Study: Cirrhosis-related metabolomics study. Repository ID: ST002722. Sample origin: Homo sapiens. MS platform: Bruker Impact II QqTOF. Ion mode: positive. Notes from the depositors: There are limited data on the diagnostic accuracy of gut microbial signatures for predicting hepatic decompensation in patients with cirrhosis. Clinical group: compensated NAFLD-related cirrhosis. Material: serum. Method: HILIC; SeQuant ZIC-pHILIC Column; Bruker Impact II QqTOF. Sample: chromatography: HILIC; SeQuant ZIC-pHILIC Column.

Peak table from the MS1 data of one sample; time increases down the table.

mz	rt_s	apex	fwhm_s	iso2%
775.205	326	2.1e3	27	-
758.030	326	2.1e3	35	-
862.598	326	1.9e3	38	-
797.056	326	1.8e3	30	-
906.426	326	1.7e3	18	-
804.391	326	1.6e3	35	-
841.984	326	1.6e3	27	-
784.713	326	1.6e3	29	-
777.375	326	1.6e3	38	-
206.103	326	1.5e3	15	-
871.203	326	1.5e3	21	-
745.854	326	1.5e3	44	-
784.879	326	1.5e3	35	-
894.423	326	1.5e3	29	-
897.421	326	1.5e3	21	-
765.203	326	1.5e3	27	-
862.403	326	1.4e3	38	-
885.813	326	1.4e3	29	-
877.010	326	1.4e3	33	-
721.342	326	1.4e3	139	-
897.824	326	1.4e3	29	-
909.231	326	1.4e3	24	-
794.883	326	1.4e3	41	-
970.670	326	1.3e3	12	-
839.382	326	1.3e3	41	-
782.210	326	1.3e3	35	-
699.490	326	1.3e3	44	-
694.482	326	1.3e3	44	-
716.499	326	1.3e3	50	-
726.345	326	1.2e3	24	-
830.182	326	1.2e3	27	-
767.379	326	1.2e3	24	-
779.706	326	1.2e3	35	-
873.811	326	1.2e3	82	-
769.536	326	1.2e3	53	-
749.018	326	1.1e3	30	-
826.975	326	1.1e3	47	-
707.491	326	1.1e3	68	-
876.813	326	1.1e3	26	-
835.761	326	1.1e3	15	-
821.568	329	2.5e3	32	-
853.592	329	2.4e3	32	-
833.578	329	2.3e3	30	-
789.551	329	2.3e3	35	-
731.344	329	2.2e3	29	-
836.578	329	2.2e3	35	-
850.591	329	2.2e3	35	-
830.576	329	2.2e3	29	-
865.598	329	2.1e3	29	-
799.556	329	2.1e3	29	-
894.620	329	2.1e3	27	-
748.359	329	2.0e3	41	-
815.569	329	2.0e3	44	-
179.092	329	2.0e3	12	-
879.610	329	1.9e3	26	-
874.004	329	1.9e3	21	-
750.856	329	1.9e3	32	-
856.592	329	1.9e3	38	-
826.573	329	1.8e3	27	-
859.595	329	1.8e3	35	-
760.364	329	1.8e3	44	-
903.029	329	1.8e3	26	-
775.041	329	1.8e3	35	-
772.539	329	1.7e3	38	-
760.863	329	1.7e3	32	-
810.600	329	1.7e3	100	-
835.979	329	1.7e3	21	-
886.014	329	1.6e3	15	-
808.579	329	1.6e3	29	-
915.039	329	1.6e3	27	-
787.604	329	1.6e3	108	-
865.401	329	1.6e3	29	-
819.238	329	1.6e3	24	-
827.575	329	1.6e3	47	-
770.203	329	1.6e3	44	-
782.380	329	1.6e3	29	-
880.209	329	1.5e3	29	-
856.791	329	1.5e3	21	-
755.527	329	1.5e3	56	-
796.885	329	1.5e3	29	-
865.202	329	1.5e3	44	-
716.669	329	1.5e3	142	-
757.864	329	1.5e3	47	-
702.490	329	1.5e3	56	-
868.601	329	1.5e3	35	-
853.790	329	1.5e3	29	-
848.586	329	1.5e3	35	-
876.613	329	1.5e3	41	-
811.726	329	1.5e3	24	-
740.516	329	1.5e3	44	-
877.407	329	1.4e3	21	-
741.349	329	1.4e3	47	-
721.664	329	1.4e3	41	-
920.632	329	1.4e3	24	-
799.721	329	1.4e3	35	-
877.206	329	1.4e3	26	-
772.375	329	1.4e3	35	-
911.632	329	1.4e3	12	-
819.063	329	1.4e3	18	-
912.226	329	1.3e3	21	-
838.749	329	1.3e3	32	-
794.387	329	1.3e3	21	-
753.026	329	1.3e3	121	-
935.648	329	1.3e3	24	-
719.657	329	1.3e3	35	-
888.815	329	1.3e3	18	-
829.073	329	1.3e3	15	-
882.425	329	1.3e3	21	-
806.963	329	1.2e3	35	-
885.416	329	1.2e3	15	-
845.187	329	1.2e3	35	-
883.010	329	1.2e3	24	-
723.504	329	1.2e3	35	-
771.540	329	1.2e3	21	-
909.429	329	1.2e3	26	-
742.514	329	1.2e3	44	-
831.246	329	1.2e3	12	-
870.806	329	1.1e3	18	-
824.073	329	1.1e3	27	-
712.159	329	1.1e3	18	-
830.767	329	1.0e3	26	-
783.557	332	2.4e3	35	-
199.062	332	2.4e3	21	-
731.509	332	2.4e3	35	-
763.031	332	2.2e3	35	-
794.550	332	2.2e3	35	-
824.571	332	2.1e3	27	-
765.365	332	2.0e3	24	-
778.039	332	2.0e3	32	-
877.608	332	2.0e3	30	-
789.715	332	1.8e3	33	-
868.405	332	1.8e3	15	-
733.845	332	1.8e3	35	-
816.568	332	1.8e3	35	-
770.039	332	1.8e3	35	-
882.813	332	1.8e3	35	-
734.010	332	1.8e3	38	-
906.623	332	1.8e3	35	-
841.581	332	1.7e3	12	-
736.348	332	1.7e3	35	-
868.203	332	1.7e3	15	-
923.640	332	1.7e3	38	-
792.052	332	1.7e3	35	-
811.564	332	1.7e3	29	-
743.187	332	1.6e3	44	-
348.121	332	1.6e3	18	-
801.557	332	1.6e3	27	-
906.225	332	1.6e3	24	-
787.549	332	1.6e3	38	-
717.497	332	1.6e3	30	-
751.022	332	1.6e3	38	-
833.379	332	1.6e3	29	-
871.601	332	1.6e3	24	-
762.866	332	1.6e3	38	-
888.617	332	1.5e3	24	-
806.893	332	1.5e3	38	-
768.198	332	1.5e3	29	-
775.699	332	1.5e3	35	-
801.725	332	1.5e3	30	-
809.393	332	1.5e3	29	-
888.418	332	1.5e3	18	-
862.198	332	1.5e3	29	-
782.874	332	1.5e3	32	-
853.396	332	1.5e3	26	-
745.686	332	1.5e3	35	-
816.397	332	1.5e3	32	-
903.225	332	1.4e3	26	-
783.044	332	1.4e3	32	-
912.428	332	1.4e3	15	-
814.233	332	1.4e3	30	-
870.602	332	1.4e3	32	-
728.841	332	1.4e3	35	-
787.051	332	1.4e3	24	-
773.202	332	1.4e3	32	-
826.413	332	1.4e3	21	-
700.485	332	1.3e3	18	-
738.354	332	1.3e3	41	-
859.401	332	1.3e3	41	-
789.884	332	1.3e3	41	-
814.066	332	1.3e3	30	-
909.029	332	1.3e3	26	-
845.584	332	1.3e3	32	-
926.841	332	1.2e3	12	-
847.790	332	1.2e3	35	-
894.219	332	1.2e3	27	-
804.890	332	1.2e3	24	-
858.598	332	1.2e3	21	-
909.629	332	1.2e3	24	-
726.838	332	1.2e3	65	-
938.648	332	1.2e3	15	-
834.076	332	1.1e3	32	-
912.030	332	1.1e3	26	-
811.889	332	1.1e3	30	-
867.602	335	1.6e3	38	-
756.191	335	1.5e3	53	-
220.064	338	2.4e3	9	-
841.455	338	2.0e3	9	-
964.660	338	1.4e3	30	-
963.645	341	2.4e3	15	-
482.361	341	2.3e3	87	-
480.346	341	2.0e3	68	-
508.341	341	1.8e3	61	-
508.378	341	1.8e3	75	-
509.340	341	1.4e3	26	-
999.638	341	1.3e3	15	-
1001.658	341	1.2e3	12	-
500.278	341	1.0e3	18	-
550.385	341	9.2e2	80	-
100.076	344	2.2e3	12	-
973.626	344	2.1e3	15	-
997.629	344	2.0e3	12	-
977.658	344	1.3e3	18	-
459.252	347	1.4e3	59	-
560.308	350	1.7e3	26	39
588.376	350	1.3e3	26	-
452.279	350	1.1e3	59	-
505.305	350	1.1e3	18	-
645.407	350	7.9e2	14	-
932.595	350	5.1e2	14	-
586.361	353	2.4e3	32	-
360.101	353	2.4e3	43	-
629.395	353	2.0e3	17	-
125.072	353	1.5e3	40	-
496.236	353	6.4e2	29	-
756.542	353	5.9e2	17	-
788.620	353	5.1e2	14	-
780.559	356	9.6e2	23	-
435.253	356	7.6e2	72	-
796.458	356	6.7e2	40	-
760.429	356	5.7e2	14	-
609.401	356	5.4e2	29	-
906.588	356	5.4e2	14	-
534.155	356	5.0e2	17	-
554.396	356	4.5e2	17	-
644.398	359	1.4e3	23	-
574.362	359	9.9e2	20	-
610.363	359	9.0e2	14	-
680.475	359	7.1e2	32	-
460.256	359	5.7e2	26	-
930.591	359	5.5e2	23	-
357.280	359	4.9e2	17	-
84.081	359	4.8e2	17	-
643.381	361	2.6e3	20	-
526.379	361	2.5e3	85	-
116.072	361	2.4e3	17	-
121.123	361	1.3e3	65	-
543.282	361	1.3e3	14	-
299.142	361	1.2e3	26	-
584.341	361	1.1e3	35	-
685.428	361	9.8e2	26	-
699.444	361	8.2e2	20	-
585.272	361	7.5e2	26	-
812.614	361	7.2e2	23	-
428.279	361	6.9e2	58	-
172.134	361	5.1e2	26	-
437.268	361	4.7e2	34	-
470.313	361	4.3e2	26	-
794.478	361	4.1e2	23	-
615.378	364	1.8e3	17	-
299.139	364	1.7e3	34	-
614.382	364	1.3e3	14	-
616.376	364	1.2e3	26	-
103.112	364	1.1e3	90	-
128.071	364	7.2e2	23	-
834.598	364	7.2e2	47	-
697.425	364	6.2e2	35	-
411.249	367	6.3e2	48	-
393.240	370	8.1e2	76	-
79.075	370	7.7e2	85	-
504.212	370	7.0e2	20	-
809.585	370	6.0e2	59	-
90.055	373	2.4e3	20	-
412.210	373	8.1e2	17	-
114.092	373	6.5e2	29	-
154.062	376	1.8e3	12	-
131.119	376	1.2e3	20	-
509.381	379	5.3e2	50	-
151.063	382	2.3e3	11	-
276.128	382	9.6e2	26	-
461.292	382	6.2e2	23	-
683.416	382	5.0e2	31	-
165.077	384	8.5e2	17	-
762.592	384	6.3e2	78	-
676.548	387	8.9e2	49	-
205.064	387	7.0e2	23	-
732.551	387	6.4e2	36	-
673.531	387	6.0e2	81	-
147.076	387	5.5e2	11	-
527.376	387	5.0e2	29	-
783.573	390	2.1e3	85	-
808.585	390	1.5e3	79	-
516.831	390	1.3e3	21	-
509.822	390	1.2e3	30	-
641.364	390	9.6e2	14	-
756.556	390	8.4e2	73	-
475.293	390	6.5e2	12	-
139.044	393	1.4e3	13	-
602.354	393	1.1e3	36	-
521.297	393	5.2e2	19	-
483.364	396	7.3e2	39	-
530.829	396	6.8e2	21	-
453.279	396	5.2e2	20	-
628.898	396	5.2e2	30	-
144.067	399	1.9e3	23	-
257.114	399	1.4e3	13	-
296.117	399	1.1e3	39	-
517.331	399	1.0e3	33	-
732.559	399	8.1e2	16	-
472.220	399	8.0e2	13	-
180.089	399	6.9e2	10	-
632.367	399	5.3e2	30	-
240.102	400	2.4e3	13	-
571.358	400	1.1e3	42	-
228.196	400	1.1e3	84	-
565.357	400	1.1e3	31	-
144.103	400	7.8e2	52	-
572.366	403	1.4e3	34	-
627.896	403	1.2e3	31	-
158.083	403	1.0e3	20	-
680.484	403	9.1e2	52	-
811.604	403	8.5e2	82	-
311.203	403	6.7e2	18	-
102.055	403	6.1e2	16	-
478.194	403	5.1e2	16	-
515.823	403	4.9e2	24	-
415.209	403	4.7e2	33	-
660.394	406	1.8e3	23	-
627.355	406	1.8e3	13	-
168.068	406	7.6e2	24	-
509.319	406	6.5e2	17	-
635.403	406	6.4e2	16	-
626.885	406	6.2e2	25	-
620.891	409	1.0e3	25	-
636.417	409	7.8e2	18	-
508.817	409	5.2e2	15	-
586.865	409	4.8e2	15	-
126.056	409	4.2e2	18	-
186.114	411	1.2e3	13	-
128.072	411	1.1e3	13	-
564.346	411	8.1e2	27	-
659.375	411	7.8e2	10	-
144.983	411	6.5e2	15	-
788.609	411	6.5e2	60	-
812.610	411	5.9e2	29	-
538.151	413	2.4e3	20	-
271.093	413	2.0e3	12	-
145.032	413	7.6e2	20	-
684.932	413	7.4e2	15	-
180.103	413	6.1e2	15	-
683.433	413	6.0e2	33	-
298.098	413	5.3e2	30	-
690.935	413	4.3e2	20	-
697.429	413	4.0e2	12	-
424.081	416	1.4e3	26	-
689.562	416	1.1e3	134	-
469.311	416	6.7e2	17	-
747.472	416	6.6e2	21	-
426.077	416	5.7e2	20	-
332.138	416	5.6e2	15	-
246.206	418	1.6e3	63	-
692.444	418	6.7e2	20	-
740.469	418	6.6e2	16	-
381.263	418	4.0e2	15	-
133.050	420	1.4e3	9	-
768.959	420	6.6e2	15	-
316.110	423	8.0e2	28	-
159.029	423	1.3e3	12	-
762.388	425	7.7e2	10	-
273.084	425	2.2e3	8	-
458.204	426	1.4e3	21	-
686.385	426	7.1e2	5	-
197.079	426	5.1e2	5	-
508.139	428	1.1e3	17	-
247.093	428	1.0e3	10	-
119.036	428	6.5e2	5	-
519.283	428	5.9e2	10	-
115.051	428	1.5e3	13	-
78.067	431	1.1e3	8	-
742.479	431	8.2e2	13	-
495.287	431	7.2e2	14	-
305.197	431	6.1e2	11	-
497.300	431	5.8e2	15	-
338.089	432	8.6e2	10	-
147.078	432	6.5e2	13	-
118.017	432	5.4e2	11	-
114.056	433	5.0e2	11	-
281.114	436	9.7e2	8	-
471.284	436	7.9e2	20	-
181.073	439	1.3e3	12	-
154.018	439	1.2e3	11	-
199.083	439	1.2e3	13	-
137.028	439	1.1e3	22	-
496.288	439	4.8e2	10	-
380.257	439	1.6e3	117	-
118.051	441	2.0e3	20	-
435.250	441	6.7e2	14	-
76.039	443	9.2e2	16	-
79.075	443	6.3e2	45	-
542.327	443	6.3e2	22	-
166.088	443	6.0e2	13	-
